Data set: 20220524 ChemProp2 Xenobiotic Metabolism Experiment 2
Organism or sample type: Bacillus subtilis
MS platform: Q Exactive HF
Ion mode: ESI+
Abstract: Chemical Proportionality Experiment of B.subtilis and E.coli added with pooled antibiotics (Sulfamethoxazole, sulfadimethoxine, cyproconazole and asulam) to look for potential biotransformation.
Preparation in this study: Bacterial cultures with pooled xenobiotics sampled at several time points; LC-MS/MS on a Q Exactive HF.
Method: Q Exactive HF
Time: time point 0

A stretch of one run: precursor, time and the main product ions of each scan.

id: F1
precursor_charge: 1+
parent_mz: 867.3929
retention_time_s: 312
m/z = 437.193 i = 1000
m/z = 453.188 i = 551
m/z = 219.073 i = 226
m/z = 219.045 i = 164
m/z = 303.315 i = 65
m/z = 190.087 i = 52
m/z = 72.988 i = 47
m/z = 180.968 i = 46
m/z = 90.092 i = 42
m/z = 179.996 i = 41
//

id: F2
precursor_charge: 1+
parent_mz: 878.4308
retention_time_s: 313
m/z = 133.065 i = 1000
m/z = 297.133 i = 124
m/z = 217.986 i = 110
m/z = 279.122 i = 99
m/z = 218.013 i = 85
m/z = 151.075 i = 57
m/z = 69.034 i = 31
m/z = 147.065 i = 30
m/z = 129.054 i = 26
m/z = 119.086 i = 26
//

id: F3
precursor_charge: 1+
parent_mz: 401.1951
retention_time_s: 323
m/z = 133.065 i = 1000
m/z = 74.097 i = 195
m/z = 83.049 i = 59
m/z = 203.974 i = 39
m/z = 80.948 i = 39
m/z = 52.046 i = 36
m/z = 307.795 i = 35
//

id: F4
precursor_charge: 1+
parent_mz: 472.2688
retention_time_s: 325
m/z = 74.097 i = 1000
m/z = 218.803 i = 219
m/z = 119.086 i = 141
m/z = 57.070 i = 123
m/z = 218.829 i = 65
m/z = 269.936 i = 27
//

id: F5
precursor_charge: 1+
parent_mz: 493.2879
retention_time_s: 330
m/z = 446.287 i = 1000
m/z = 264.122 i = 290
m/z = 493.289 i = 217
m/z = 151.075 i = 137
m/z = 278.208 i = 102
m/z = 242.138 i = 100
m/z = 256.227 i = 67
m/z = 200.129 i = 65
m/z = 448.269 i = 58
m/z = 303.324 i = 56
//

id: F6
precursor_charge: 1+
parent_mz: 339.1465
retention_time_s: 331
m/z = 313.095 i = 1000
m/z = 285.064 i = 621
m/z = 133.065 i = 470
m/z = 257.032 i = 417
m/z = 229.002 i = 291
m/z = 297.100 i = 279
m/z = 331.106 i = 246
m/z = 243.018 i = 189
m/z = 214.986 i = 188
m/z = 269.069 i = 139
//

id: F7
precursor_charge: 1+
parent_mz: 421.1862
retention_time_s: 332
m/z = 164.107 i = 1000
m/z = 221.164 i = 939
m/z = 222.222 i = 738
m/z = 303.339 i = 410
m/z = 136.112 i = 313
m/z = 125.974 i = 297
//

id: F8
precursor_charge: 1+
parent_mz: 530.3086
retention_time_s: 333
m/z = 74.097 i = 1000
m/z = 219.120 i = 179
m/z = 119.086 i = 170
m/z = 57.070 i = 119
m/z = 303.321 i = 44
m/z = 135.080 i = 43
m/z = 219.146 i = 38
m/z = 189.075 i = 32
m/z = 498.081 i = 28
m/z = 351.098 i = 24
//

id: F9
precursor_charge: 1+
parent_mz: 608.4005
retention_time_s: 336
m/z = 593.377 i = 1000
m/z = 608.400 i = 730
m/z = 480.290 i = 309
m/z = 410.287 i = 276
m/z = 74.097 i = 114
m/z = 537.314 i = 81
m/z = 215.090 i = 80
m/z = 303.343 i = 61
m/z = 410.340 i = 58
m/z = 407.068 i = 49
//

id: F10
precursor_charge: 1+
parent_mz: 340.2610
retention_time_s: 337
m/z = 74.097 i = 1000
m/z = 98.985 i = 430
m/z = 57.071 i = 129
m/z = 222.895 i = 86
m/z = 155.046 i = 51
m/z = 314.098 i = 34
m/z = 198.068 i = 27
m/z = 124.838 i = 26
m/z = 222.917 i = 25
m/z = 323.015 i = 25
//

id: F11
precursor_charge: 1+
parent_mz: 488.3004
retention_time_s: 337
m/z = 74.097 i = 1000
m/z = 119.086 i = 261
m/z = 57.070 i = 114
m/z = 135.080 i = 47
//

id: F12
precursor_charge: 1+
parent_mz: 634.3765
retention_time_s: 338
m/z = 74.097 i = 1000
m/z = 119.086 i = 316
m/z = 221.018 i = 244
m/z = 57.070 i = 140
m/z = 303.317 i = 50
//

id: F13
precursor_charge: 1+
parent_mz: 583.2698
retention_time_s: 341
m/z = 583.269 i = 1000
m/z = 541.222 i = 188
m/z = 565.254 i = 129
m/z = 523.214 i = 108
m/z = 224.904 i = 97
m/z = 475.158 i = 57
m/z = 437.195 i = 57
m/z = 146.080 i = 48
m/z = 72.017 i = 43
m/z = 81.966 i = 43
//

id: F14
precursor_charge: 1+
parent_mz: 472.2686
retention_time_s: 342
m/z = 74.097 i = 1000
m/z = 218.136 i = 317
m/z = 57.070 i = 131
m/z = 119.086 i = 69
m/z = 303.334 i = 51
m/z = 133.065 i = 45
m/z = 185.094 i = 41
m/z = 250.844 i = 27
m/z = 112.024 i = 26
m/z = 149.030 i = 26
//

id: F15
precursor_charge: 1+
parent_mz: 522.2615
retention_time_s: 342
m/z = 74.097 i = 1000
m/z = 57.070 i = 114
m/z = 224.893 i = 103
m/z = 323.021 i = 51
m/z = 261.309 i = 43
m/z = 182.845 i = 39
//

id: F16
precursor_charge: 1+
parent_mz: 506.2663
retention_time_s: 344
m/z = 74.097 i = 1000
m/z = 119.086 i = 130
m/z = 57.071 i = 107
m/z = 218.781 i = 26
//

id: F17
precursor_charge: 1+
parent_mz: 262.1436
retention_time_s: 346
m/z = 198.066 i = 1000
m/z = 226.098 i = 979
m/z = 170.035 i = 834
m/z = 252.151 i = 796
m/z = 169.035 i = 718
m/z = 224.119 i = 606
m/z = 172.014 i = 599
m/z = 197.066 i = 565
m/z = 171.014 i = 558
m/z = 200.046 i = 457
//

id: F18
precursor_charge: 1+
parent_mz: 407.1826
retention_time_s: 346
m/z = 407.182 i = 1000
m/z = 133.065 i = 151
m/z = 89.060 i = 107
m/z = 303.318 i = 95
m/z = 57.070 i = 54
m/z = 183.094 i = 51
m/z = 189.824 i = 47
//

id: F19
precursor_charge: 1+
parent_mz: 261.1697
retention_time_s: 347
m/z = 197.066 i = 1000
m/z = 169.035 i = 946
m/z = 225.097 i = 894
m/z = 171.014 i = 727
m/z = 251.149 i = 644
m/z = 223.118 i = 496
m/z = 199.045 i = 480
m/z = 253.128 i = 366
m/z = 195.087 i = 284
m/z = 227.076 i = 273
//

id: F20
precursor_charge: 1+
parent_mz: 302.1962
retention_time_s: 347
m/z = 279.180 i = 1000
m/z = 225.097 i = 601
m/z = 251.149 i = 581
m/z = 197.066 i = 560
m/z = 253.128 i = 333
m/z = 169.034 i = 317
m/z = 223.117 i = 299
m/z = 171.014 i = 281
m/z = 199.045 i = 264
m/z = 237.134 i = 222
//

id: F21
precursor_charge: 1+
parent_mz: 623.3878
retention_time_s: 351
m/z = 410.287 i = 1000
m/z = 576.386 i = 973
m/z = 623.380 i = 434
m/z = 218.762 i = 274
m/z = 215.090 i = 123
m/z = 521.327 i = 106
m/z = 394.219 i = 60
m/z = 303.324 i = 50
m/z = 464.837 i = 45
m/z = 66.047 i = 45
//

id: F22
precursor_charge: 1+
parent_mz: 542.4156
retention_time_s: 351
m/z = 74.097 i = 1000
m/z = 202.107 i = 280
m/z = 218.013 i = 260
m/z = 366.264 i = 201
m/z = 240.160 i = 178
m/z = 184.096 i = 168
m/z = 256.227 i = 139
m/z = 57.071 i = 125
m/z = 83.050 i = 113
m/z = 338.266 i = 83
//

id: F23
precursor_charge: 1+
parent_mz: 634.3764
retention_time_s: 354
m/z = 74.097 i = 1000
m/z = 133.065 i = 276
m/z = 57.071 i = 111
m/z = 217.856 i = 110
m/z = 69.034 i = 34
m/z = 303.330 i = 24
m/z = 409.203 i = 22
//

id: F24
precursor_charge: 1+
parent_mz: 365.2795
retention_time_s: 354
m/z = 313.095 i = 1000
m/z = 297.100 i = 791
m/z = 339.147 i = 659
m/z = 323.152 i = 649
m/z = 281.105 i = 626
m/z = 285.063 i = 618
m/z = 253.074 i = 465
m/z = 255.053 i = 461
m/z = 269.069 i = 440
m/z = 227.022 i = 432
//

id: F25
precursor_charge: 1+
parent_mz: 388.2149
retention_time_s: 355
m/z = 313.095 i = 1000
m/z = 297.100 i = 979
m/z = 323.152 i = 836
m/z = 339.147 i = 783
m/z = 281.105 i = 767
m/z = 285.064 i = 519
m/z = 253.074 i = 516
m/z = 269.069 i = 484
m/z = 255.053 i = 432
m/z = 257.032 i = 396
//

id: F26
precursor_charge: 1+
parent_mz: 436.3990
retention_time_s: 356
m/z = 74.097 i = 1000
m/z = 238.216 i = 130
m/z = 421.306 i = 108
m/z = 57.071 i = 96
m/z = 218.996 i = 49
m/z = 154.123 i = 33
m/z = 221.128 i = 27
m/z = 125.060 i = 26
m/z = 218.969 i = 26
m/z = 122.096 i = 26
//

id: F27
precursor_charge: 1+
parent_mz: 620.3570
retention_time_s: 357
m/z = 74.097 i = 1000
m/z = 119.086 i = 571
m/z = 120.089 i = 147
m/z = 133.065 i = 124
m/z = 57.071 i = 124
m/z = 75.100 i = 106
m/z = 121.092 i = 22
m/z = 135.080 i = 21
m/z = 81.034 i = 20
//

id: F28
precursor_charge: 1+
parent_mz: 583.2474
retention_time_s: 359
m/z = 583.251 i = 1000
m/z = 74.097 i = 618
m/z = 217.748 i = 369
m/z = 303.319 i = 89
m/z = 75.100 i = 78
m/z = 521.924 i = 65
m/z = 57.070 i = 59
m/z = 87.901 i = 58
m/z = 167.870 i = 55
m/z = 431.963 i = 54
//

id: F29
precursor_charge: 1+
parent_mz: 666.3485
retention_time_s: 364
m/z = 119.085 i = 1000
m/z = 311.293 i = 524
m/z = 219.816 i = 273
m/z = 310.309 i = 110
m/z = 74.097 i = 99
m/z = 57.071 i = 96
m/z = 253.128 i = 65
m/z = 311.255 i = 63
m/z = 111.045 i = 53
m/z = 495.500 i = 47
//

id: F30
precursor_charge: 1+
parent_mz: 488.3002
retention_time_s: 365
m/z = 74.097 i = 1000
m/z = 119.086 i = 278
m/z = 218.957 i = 103
m/z = 57.070 i = 95
m/z = 135.080 i = 49
m/z = 107.086 i = 20
//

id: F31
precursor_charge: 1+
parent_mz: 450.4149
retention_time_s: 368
m/z = 74.097 i = 1000
m/z = 218.009 i = 376
m/z = 57.070 i = 106
m/z = 303.328 i = 65
m/z = 217.984 i = 53
m/z = 334.912 i = 40
m/z = 186.809 i = 35
m/z = 257.957 i = 35
m/z = 389.010 i = 35
m/z = 196.097 i = 34
//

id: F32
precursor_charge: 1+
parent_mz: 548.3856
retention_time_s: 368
m/z = 74.097 i = 1000
m/z = 119.086 i = 578
m/z = 57.071 i = 98
m/z = 133.065 i = 83
m/z = 303.325 i = 41
m/z = 530.482 i = 32
m/z = 263.127 i = 29
//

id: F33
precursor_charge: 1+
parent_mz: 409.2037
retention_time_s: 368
m/z = 133.065 i = 1000
m/z = 173.099 i = 219
m/z = 96.995 i = 96
m/z = 199.114 i = 75
m/z = 121.068 i = 62
m/z = 95.016 i = 51
m/z = 203.109 i = 50
m/z = 93.037 i = 41
m/z = 241.125 i = 39
m/z = 105.070 i = 39
//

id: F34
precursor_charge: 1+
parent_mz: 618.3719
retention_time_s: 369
m/z = 74.097 i = 1000
m/z = 57.070 i = 123
m/z = 119.085 i = 121
m/z = 383.117 i = 120
m/z = 224.230 i = 104
m/z = 355.087 i = 96
m/z = 327.056 i = 62
m/z = 425.166 i = 52
m/z = 270.993 i = 51
m/z = 299.025 i = 46
//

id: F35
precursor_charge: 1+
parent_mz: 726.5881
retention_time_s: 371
m/z = 118.050 i = 1000
m/z = 72.045 i = 361
m/z = 62.061 i = 103
m/z = 219.920 i = 70
m/z = 219.892 i = 63
m/z = 95.086 i = 39
m/z = 74.097 i = 37
m/z = 57.070 i = 31
m/z = 109.101 i = 27
m/z = 55.055 i = 25
//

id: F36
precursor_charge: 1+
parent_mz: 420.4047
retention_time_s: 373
m/z = 74.097 i = 1000
m/z = 57.070 i = 141
m/z = 303.329 i = 22
//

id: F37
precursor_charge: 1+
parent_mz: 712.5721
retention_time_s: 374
m/z = 118.050 i = 1000
m/z = 72.045 i = 376
m/z = 62.061 i = 113
m/z = 57.071 i = 40
m/z = 71.086 i = 38
m/z = 81.070 i = 33
m/z = 95.086 i = 32
m/z = 100.039 i = 29
m/z = 67.055 i = 29
m/z = 83.086 i = 27
//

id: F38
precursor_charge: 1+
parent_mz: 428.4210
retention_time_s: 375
m/z = 74.097 i = 1000
m/z = 57.070 i = 102
m/z = 71.061 i = 99
m/z = 89.071 i = 74
m/z = 72.045 i = 42
m/z = 303.336 i = 28
m/z = 262.154 i = 21
m/z = 343.341 i = 20
//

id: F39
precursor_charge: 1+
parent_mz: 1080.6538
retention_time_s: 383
m/z = 1080.652 i = 1000
m/z = 738.475 i = 284
m/z = 1062.644 i = 243
m/z = 365.252 i = 177
m/z = 698.486 i = 141
m/z = 286.113 i = 130
m/z = 498.267 i = 129
m/z = 369.138 i = 124
m/z = 453.246 i = 113
m/z = 289.151 i = 103
//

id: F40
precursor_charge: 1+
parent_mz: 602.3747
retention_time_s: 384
m/z = 74.097 i = 1000
m/z = 57.071 i = 102
m/z = 303.334 i = 35
m/z = 451.215 i = 34
m/z = 184.816 i = 26
m/z = 65.942 i = 26
m/z = 190.974 i = 23
//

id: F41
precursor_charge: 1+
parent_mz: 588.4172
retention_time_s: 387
m/z = 74.097 i = 1000
m/z = 441.255 i = 769
m/z = 385.192 i = 216
m/z = 218.863 i = 135
m/z = 57.070 i = 133
m/z = 218.836 i = 110
m/z = 497.315 i = 107
m/z = 441.188 i = 54
m/z = 329.132 i = 51
m/z = 291.219 i = 29
//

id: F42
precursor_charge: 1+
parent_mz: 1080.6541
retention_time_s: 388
m/z = 1080.651 i = 1000
m/z = 738.476 i = 265
m/z = 1062.637 i = 250
m/z = 365.249 i = 169
m/z = 698.478 i = 135
m/z = 498.261 i = 135
m/z = 218.276 i = 126
m/z = 369.140 i = 105
m/z = 286.113 i = 97
m/z = 289.148 i = 93
//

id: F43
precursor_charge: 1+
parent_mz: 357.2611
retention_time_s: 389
m/z = 357.261 i = 1000
m/z = 218.216 i = 192
m/z = 218.189 i = 154
m/z = 91.058 i = 46
m/z = 303.312 i = 40
m/z = 225.001 i = 35
m/z = 114.941 i = 34
m/z = 336.189 i = 32
m/z = 63.046 i = 30
m/z = 266.096 i = 28
//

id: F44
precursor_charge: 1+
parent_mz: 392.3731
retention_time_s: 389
m/z = 74.097 i = 1000
m/z = 224.217 i = 114
m/z = 57.070 i = 113
m/z = 80.948 i = 105
m/z = 196.042 i = 42
m/z = 369.100 i = 40
m/z = 53.909 i = 35
m/z = 189.148 i = 32
//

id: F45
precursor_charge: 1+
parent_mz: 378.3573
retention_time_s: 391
m/z = 74.097 i = 1000
m/z = 218.092 i = 334
m/z = 218.065 i = 226
m/z = 184.888 i = 150
m/z = 303.338 i = 80
m/z = 57.070 i = 77
m/z = 211.132 i = 54
m/z = 290.912 i = 49
m/z = 111.134 i = 49
m/z = 291.299 i = 44
//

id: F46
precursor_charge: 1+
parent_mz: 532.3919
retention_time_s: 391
m/z = 74.097 i = 1000
m/z = 532.385 i = 153
m/z = 224.899 i = 132
m/z = 192.097 i = 64
m/z = 57.070 i = 61
//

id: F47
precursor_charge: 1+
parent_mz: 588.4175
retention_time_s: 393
m/z = 74.097 i = 1000
m/z = 57.070 i = 122
m/z = 403.203 i = 117
m/z = 459.266 i = 62
m/z = 347.140 i = 53
m/z = 218.957 i = 40
m/z = 291.077 i = 34
m/z = 218.931 i = 23
m/z = 515.329 i = 23
//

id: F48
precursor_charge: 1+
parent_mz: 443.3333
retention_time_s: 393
m/z = 443.335 i = 1000
m/z = 303.337 i = 190
m/z = 160.076 i = 130
m/z = 353.741 i = 44
m/z = 111.886 i = 43
//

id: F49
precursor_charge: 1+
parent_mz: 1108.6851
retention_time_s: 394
m/z = 1108.683 i = 1000
m/z = 766.506 i = 254
m/z = 1090.674 i = 237
m/z = 726.514 i = 130
m/z = 369.139 i = 121
m/z = 365.255 i = 120
m/z = 286.114 i = 118
m/z = 289.151 i = 103
m/z = 498.266 i = 98
m/z = 453.244 i = 90
//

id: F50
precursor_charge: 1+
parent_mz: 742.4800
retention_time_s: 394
m/z = 74.097 i = 1000
m/z = 179.106 i = 532
m/z = 57.071 i = 134
m/z = 417.218 i = 132
m/z = 473.280 i = 103
m/z = 151.111 i = 95
m/z = 224.211 i = 90
m/z = 361.153 i = 71
m/z = 216.922 i = 40
m/z = 123.116 i = 32
//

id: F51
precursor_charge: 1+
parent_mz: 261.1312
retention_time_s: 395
m/z = 261.130 i = 1000
m/z = 218.217 i = 553
m/z = 70.066 i = 122
m/z = 136.075 i = 76
m/z = 135.002 i = 66
m/z = 119.073 i = 54
m/z = 100.006 i = 52
m/z = 126.982 i = 42
//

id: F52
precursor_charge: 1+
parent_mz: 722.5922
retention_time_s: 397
m/z = 74.097 i = 1000
m/z = 218.064 i = 421
m/z = 218.092 i = 251
m/z = 57.070 i = 229
m/z = 177.091 i = 188
m/z = 195.101 i = 158
m/z = 237.112 i = 104
m/z = 303.325 i = 102
m/z = 159.080 i = 92
m/z = 283.929 i = 62
//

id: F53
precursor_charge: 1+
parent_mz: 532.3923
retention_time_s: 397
m/z = 74.097 i = 1000
m/z = 224.897 i = 176
m/z = 532.386 i = 157
m/z = 57.071 i = 124
m/z = 322.947 i = 74
m/z = 382.257 i = 69
m/z = 140.000 i = 66
m/z = 264.294 i = 62
m/z = 288.987 i = 61
m/z = 267.175 i = 59
//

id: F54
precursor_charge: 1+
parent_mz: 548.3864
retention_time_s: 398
m/z = 74.097 i = 1000
m/z = 57.070 i = 108
m/z = 80.948 i = 30
m/z = 303.330 i = 26
m/z = 82.945 i = 22
//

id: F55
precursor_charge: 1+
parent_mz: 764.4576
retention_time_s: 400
m/z = 74.097 i = 1000
m/z = 133.065 i = 169
m/z = 57.070 i = 144
m/z = 393.227 i = 47
m/z = 224.887 i = 45
m/z = 236.149 i = 37
m/z = 283.264 i = 29
m/z = 119.085 i = 24
m/z = 391.193 i = 22
//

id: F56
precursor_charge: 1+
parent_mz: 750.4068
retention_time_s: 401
m/z = 709.379 i = 1000
m/z = 693.349 i = 215
m/z = 750.398 i = 63
m/z = 306.277 i = 61
m/z = 74.096 i = 56
m/z = 216.921 i = 56
m/z = 57.070 i = 45
m/z = 80.948 i = 41
m/z = 471.147 i = 41
m/z = 303.339 i = 39
//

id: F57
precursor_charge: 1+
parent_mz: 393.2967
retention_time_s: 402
m/z = 393.295 i = 1000
m/z = 74.097 i = 241
m/z = 224.891 i = 173
m/z = 80.948 i = 106
m/z = 82.945 i = 65
m/z = 281.174 i = 64
m/z = 323.846 i = 61
m/z = 67.916 i = 55
m/z = 165.002 i = 54
m/z = 209.922 i = 54
//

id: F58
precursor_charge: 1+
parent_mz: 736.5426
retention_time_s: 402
m/z = 74.097 i = 1000
m/z = 57.070 i = 119
m/z = 551.323 i = 83
m/z = 495.264 i = 81
m/z = 607.391 i = 54
m/z = 303.335 i = 48
m/z = 439.202 i = 46
m/z = 383.137 i = 42
m/z = 327.076 i = 37
m/z = 400.906 i = 25
//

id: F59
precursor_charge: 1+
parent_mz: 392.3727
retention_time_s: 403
m/z = 74.097 i = 1000
m/z = 218.107 i = 486
m/z = 57.070 i = 103
m/z = 303.333 i = 87
m/z = 80.948 i = 84
m/z = 129.988 i = 49
m/z = 82.945 i = 41
m/z = 301.223 i = 38
m/z = 64.932 i = 37
//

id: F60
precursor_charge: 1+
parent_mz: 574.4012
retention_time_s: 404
m/z = 74.097 i = 1000
m/z = 217.933 i = 223
m/z = 57.071 i = 156
m/z = 361.157 i = 102
m/z = 501.311 i = 94
m/z = 445.247 i = 67
m/z = 305.093 i = 47
m/z = 303.320 i = 41
m/z = 417.217 i = 35
m/z = 217.908 i = 30
//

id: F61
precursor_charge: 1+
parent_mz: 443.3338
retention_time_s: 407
m/z = 443.333 i = 1000
m/z = 331.145 i = 476
m/z = 387.207 i = 428
m/z = 275.082 i = 263
m/z = 57.071 i = 235
m/z = 152.808 i = 45
m/z = 54.062 i = 42
//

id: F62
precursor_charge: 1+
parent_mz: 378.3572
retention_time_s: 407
m/z = 74.097 i = 1000
m/z = 303.335 i = 201
m/z = 184.889 i = 143
m/z = 297.924 i = 53
//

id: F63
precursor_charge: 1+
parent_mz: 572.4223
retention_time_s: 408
m/z = 74.097 i = 1000
m/z = 443.270 i = 260
m/z = 387.208 i = 128
m/z = 57.070 i = 111
m/z = 499.333 i = 83
m/z = 331.145 i = 73
m/z = 218.149 i = 31
m/z = 218.122 i = 21
//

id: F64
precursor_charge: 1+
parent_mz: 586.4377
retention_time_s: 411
m/z = 74.097 i = 1000
m/z = 457.286 i = 321
m/z = 401.224 i = 180
m/z = 513.349 i = 133
m/z = 57.071 i = 102
m/z = 345.160 i = 94
m/z = 224.210 i = 49
m/z = 289.098 i = 21
//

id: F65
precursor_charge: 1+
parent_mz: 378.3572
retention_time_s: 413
m/z = 74.097 i = 1000
m/z = 57.071 i = 178
m/z = 184.888 i = 120
m/z = 331.999 i = 53
m/z = 70.080 i = 51
//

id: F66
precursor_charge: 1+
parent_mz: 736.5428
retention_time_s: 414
m/z = 74.097 i = 1000
m/z = 219.174 i = 202
m/z = 57.071 i = 165
m/z = 495.267 i = 108
m/z = 439.201 i = 88
m/z = 551.322 i = 61
m/z = 383.139 i = 60
m/z = 607.386 i = 31
m/z = 327.077 i = 28
m/z = 118.912 i = 26
//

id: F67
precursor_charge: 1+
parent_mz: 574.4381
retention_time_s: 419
m/z = 74.097 i = 1000
m/z = 389.223 i = 362
m/z = 445.287 i = 229
m/z = 333.160 i = 198
m/z = 224.900 i = 117
m/z = 57.070 i = 114
m/z = 277.096 i = 94
m/z = 485.347 i = 51
m/z = 446.803 i = 47
m/z = 408.094 i = 47
//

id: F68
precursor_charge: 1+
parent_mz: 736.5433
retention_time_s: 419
m/z = 74.097 i = 1000
m/z = 57.071 i = 125
m/z = 495.264 i = 112
m/z = 219.160 i = 79
m/z = 439.202 i = 72
m/z = 219.187 i = 63
m/z = 551.325 i = 61
m/z = 383.138 i = 56
m/z = 607.385 i = 36
m/z = 135.003 i = 35
//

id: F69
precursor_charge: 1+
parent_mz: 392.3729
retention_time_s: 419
m/z = 74.097 i = 1000
m/z = 57.070 i = 104
m/z = 80.948 i = 95
m/z = 303.313 i = 64
m/z = 90.977 i = 58
m/z = 129.988 i = 51
m/z = 52.981 i = 45
//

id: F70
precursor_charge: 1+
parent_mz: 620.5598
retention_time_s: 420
m/z = 74.097 i = 1000
m/z = 221.129 i = 165
m/z = 57.070 i = 119
m/z = 221.155 i = 94
m/z = 190.866 i = 44
m/z = 382.104 i = 43
m/z = 89.060 i = 42
m/z = 344.188 i = 41
m/z = 496.555 i = 40
m/z = 88.896 i = 39
//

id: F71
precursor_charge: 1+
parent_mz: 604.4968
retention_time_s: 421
m/z = 74.097 i = 1000
m/z = 217.810 i = 361
m/z = 217.837 i = 156
m/z = 57.071 i = 122
m/z = 303.318 i = 77
m/z = 80.948 i = 68
m/z = 216.923 i = 47
m/z = 333.874 i = 39
m/z = 65.883 i = 36
m/z = 81.071 i = 36
//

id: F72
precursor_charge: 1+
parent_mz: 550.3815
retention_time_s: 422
m/z = 74.097 i = 1000
m/z = 57.071 i = 117
m/z = 303.340 i = 44
m/z = 298.346 i = 29
m/z = 530.638 i = 26
m/z = 201.993 i = 25
//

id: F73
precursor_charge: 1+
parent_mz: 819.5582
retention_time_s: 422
m/z = 819.557 i = 1000
m/z = 537.302 i = 422
m/z = 224.908 i = 105
m/z = 643.525 i = 47
m/z = 759.875 i = 43
m/z = 400.470 i = 40
m/z = 204.147 i = 34
//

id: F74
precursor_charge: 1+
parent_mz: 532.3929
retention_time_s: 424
m/z = 74.097 i = 1000
m/z = 57.070 i = 115
m/z = 532.385 i = 68
m/z = 415.971 i = 33
m/z = 73.976 i = 30
//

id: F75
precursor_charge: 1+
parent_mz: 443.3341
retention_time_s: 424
m/z = 443.334 i = 1000
m/z = 220.369 i = 168
m/z = 220.396 i = 149
m/z = 141.359 i = 49
m/z = 246.958 i = 46
m/z = 91.015 i = 42
m/z = 60.441 i = 42
//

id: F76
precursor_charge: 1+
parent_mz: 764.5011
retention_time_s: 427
m/z = 74.097 i = 1000
m/z = 57.070 i = 226
m/z = 219.138 i = 161
m/z = 163.075 i = 118
m/z = 191.107 i = 87
m/z = 361.157 i = 47
m/z = 417.217 i = 36
m/z = 224.907 i = 31
m/z = 224.884 i = 30
m/z = 305.094 i = 30
//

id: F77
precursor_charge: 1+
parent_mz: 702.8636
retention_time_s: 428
m/z = 226.951 i = 1000
m/z = 90.977 i = 730
m/z = 158.964 i = 724
m/z = 224.899 i = 160
m/z = 89.060 i = 76
m/z = 300.066 i = 66
m/z = 182.837 i = 62
m/z = 78.053 i = 58
m/z = 68.908 i = 56
m/z = 98.021 i = 55
//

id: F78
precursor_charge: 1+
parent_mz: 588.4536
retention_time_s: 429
m/z = 74.097 i = 1000
m/z = 119.086 i = 446
m/z = 403.238 i = 366
m/z = 459.303 i = 219
m/z = 347.178 i = 207
m/z = 57.070 i = 151
m/z = 224.885 i = 95
m/z = 291.113 i = 83
m/z = 224.911 i = 80
m/z = 353.226 i = 50
//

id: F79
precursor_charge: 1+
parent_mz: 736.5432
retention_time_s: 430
m/z = 74.097 i = 1000
m/z = 57.070 i = 167
m/z = 495.263 i = 119
m/z = 439.204 i = 117
m/z = 551.326 i = 73
m/z = 383.138 i = 60
m/z = 607.385 i = 45
m/z = 303.321 i = 41
m/z = 479.449 i = 27
m/z = 460.753 i = 25
//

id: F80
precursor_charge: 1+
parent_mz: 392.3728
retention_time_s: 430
m/z = 74.097 i = 1000
m/z = 57.071 i = 137
m/z = 80.948 i = 119
m/z = 348.296 i = 49
m/z = 228.100 i = 48
//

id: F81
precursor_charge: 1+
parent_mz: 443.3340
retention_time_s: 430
m/z = 443.335 i = 1000
m/z = 219.017 i = 248
m/z = 218.990 i = 110
m/z = 303.326 i = 65
m/z = 186.936 i = 41
m/z = 161.046 i = 36
//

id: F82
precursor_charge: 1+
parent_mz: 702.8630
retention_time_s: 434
m/z = 226.951 i = 1000
m/z = 90.977 i = 759
m/z = 158.964 i = 623
m/z = 224.898 i = 121
m/z = 89.060 i = 65
m/z = 569.772 i = 57
//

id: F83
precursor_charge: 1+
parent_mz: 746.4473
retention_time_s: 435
m/z = 74.097 i = 1000
m/z = 217.906 i = 385
m/z = 133.065 i = 371
m/z = 217.879 i = 216
m/z = 57.070 i = 159
m/z = 303.325 i = 107
m/z = 279.181 i = 74
m/z = 415.355 i = 50
m/z = 269.757 i = 49
m/z = 98.053 i = 49
//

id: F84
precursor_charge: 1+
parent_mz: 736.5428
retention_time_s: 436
m/z = 74.097 i = 1000
m/z = 57.070 i = 138
m/z = 495.266 i = 115
m/z = 439.203 i = 79
m/z = 551.323 i = 75
m/z = 383.139 i = 43
m/z = 303.338 i = 42
m/z = 245.093 i = 28
m/z = 164.081 i = 23
m/z = 327.078 i = 21
//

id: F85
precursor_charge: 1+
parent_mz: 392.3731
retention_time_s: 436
m/z = 74.097 i = 1000
m/z = 129.987 i = 67
m/z = 57.070 i = 66
m/z = 80.948 i = 65
m/z = 278.081 i = 54
m/z = 370.276 i = 51
m/z = 68.063 i = 50
m/z = 96.036 i = 48
m/z = 377.918 i = 46
m/z = 67.927 i = 39
//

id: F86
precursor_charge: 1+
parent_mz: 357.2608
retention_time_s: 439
m/z = 357.260 i = 1000
m/z = 217.752 i = 118
m/z = 303.314 i = 49
m/z = 303.347 i = 47
m/z = 91.057 i = 41
m/z = 127.981 i = 32
m/z = 338.970 i = 32
//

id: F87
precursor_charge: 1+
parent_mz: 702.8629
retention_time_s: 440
m/z = 226.951 i = 1000
m/z = 90.977 i = 688
m/z = 158.964 i = 677
m/z = 74.097 i = 54
m/z = 246.066 i = 46
m/z = 542.479 i = 40
m/z = 89.060 i = 39
m/z = 97.034 i = 37
m/z = 63.044 i = 35
//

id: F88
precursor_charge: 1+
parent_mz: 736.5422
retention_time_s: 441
m/z = 74.097 i = 1000
m/z = 57.071 i = 140
m/z = 495.263 i = 77
m/z = 551.323 i = 57
m/z = 439.198 i = 49
m/z = 383.139 i = 47
m/z = 607.385 i = 46
m/z = 303.319 i = 38
m/z = 219.174 i = 23
m/z = 469.398 i = 22
//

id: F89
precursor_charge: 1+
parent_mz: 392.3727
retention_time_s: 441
m/z = 74.097 i = 1000
m/z = 218.995 i = 398
m/z = 57.071 i = 125
m/z = 80.948 i = 99
m/z = 219.021 i = 82
m/z = 303.313 i = 71
m/z = 129.987 i = 70
m/z = 306.217 i = 61
//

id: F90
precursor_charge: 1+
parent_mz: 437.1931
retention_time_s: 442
m/z = 437.193 i = 1000
m/z = 303.332 i = 59
m/z = 96.922 i = 49
m/z = 303.123 i = 27
m/z = 74.097 i = 26
m/z = 402.193 i = 22
m/z = 190.071 i = 21
//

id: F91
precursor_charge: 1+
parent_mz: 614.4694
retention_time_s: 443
m/z = 74.097 i = 1000
m/z = 429.255 i = 315
m/z = 485.317 i = 212
m/z = 373.192 i = 193
m/z = 57.071 i = 155
m/z = 317.131 i = 101
m/z = 216.922 i = 71
m/z = 80.948 i = 61
m/z = 89.060 i = 54
m/z = 226.950 i = 47
//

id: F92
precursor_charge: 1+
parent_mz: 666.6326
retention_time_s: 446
m/z = 311.294 i = 1000
m/z = 310.310 i = 285
m/z = 74.097 i = 113
m/z = 666.633 i = 101
m/z = 327.336 i = 97
m/z = 309.324 i = 97
m/z = 57.071 i = 84
m/z = 163.111 i = 75
m/z = 219.175 i = 70
m/z = 90.977 i = 60
//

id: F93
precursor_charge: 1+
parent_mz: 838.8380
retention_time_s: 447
m/z = 226.951 i = 1000
m/z = 158.964 i = 454
m/z = 90.977 i = 442
m/z = 362.925 i = 190
m/z = 74.097 i = 91
m/z = 303.335 i = 78
m/z = 138.089 i = 66
m/z = 117.113 i = 63
m/z = 204.974 i = 61
m/z = 153.909 i = 57
//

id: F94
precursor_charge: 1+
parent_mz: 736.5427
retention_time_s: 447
m/z = 74.097 i = 1000
m/z = 57.070 i = 159
m/z = 495.265 i = 130
m/z = 551.327 i = 119
m/z = 439.202 i = 81
m/z = 607.390 i = 48
m/z = 303.341 i = 48
m/z = 383.139 i = 39
m/z = 663.442 i = 26
m/z = 245.092 i = 26
//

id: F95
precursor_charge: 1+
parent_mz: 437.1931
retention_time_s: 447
m/z = 437.193 i = 1000
m/z = 96.922 i = 63
m/z = 303.120 i = 46
m/z = 303.341 i = 45
m/z = 74.097 i = 37
m/z = 99.854 i = 28
m/z = 113.846 i = 26
//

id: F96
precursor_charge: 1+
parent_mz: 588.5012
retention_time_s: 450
m/z = 74.097 i = 1000
m/z = 303.329 i = 192
m/z = 222.841 i = 72
m/z = 189.009 i = 71
m/z = 455.055 i = 62
m/z = 65.088 i = 61
m/z = 57.070 i = 54
//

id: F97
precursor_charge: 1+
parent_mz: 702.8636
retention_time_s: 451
m/z = 226.951 i = 1000
m/z = 90.977 i = 665
m/z = 158.964 i = 588
m/z = 224.886 i = 67
m/z = 224.908 i = 48
m/z = 142.107 i = 37
m/z = 248.883 i = 36
m/z = 362.927 i = 35
m/z = 72.930 i = 34
m/z = 190.127 i = 30
//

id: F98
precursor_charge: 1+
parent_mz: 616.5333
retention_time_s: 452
m/z = 74.097 i = 1000
m/z = 90.977 i = 172
m/z = 82.945 i = 128
m/z = 80.948 i = 109
m/z = 216.922 i = 104
m/z = 303.352 i = 102
m/z = 303.314 i = 101
m/z = 158.964 i = 97
m/z = 57.070 i = 88
m/z = 226.951 i = 75
//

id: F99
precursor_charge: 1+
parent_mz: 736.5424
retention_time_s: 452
m/z = 74.097 i = 1000
m/z = 57.070 i = 156
m/z = 495.267 i = 87
m/z = 439.206 i = 86
m/z = 551.324 i = 58
m/z = 383.140 i = 53
m/z = 607.386 i = 35
m/z = 303.333 i = 31
m/z = 135.002 i = 22
m/z = 404.350 i = 21
//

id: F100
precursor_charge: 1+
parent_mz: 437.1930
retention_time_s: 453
m/z = 437.193 i = 1000
m/z = 217.759 i = 327
m/z = 96.922 i = 58
m/z = 303.320 i = 51
m/z = 74.097 i = 39
m/z = 405.802 i = 32
m/z = 288.866 i = 32
m/z = 426.882 i = 31
m/z = 305.941 i = 31
m/z = 152.190 i = 30
//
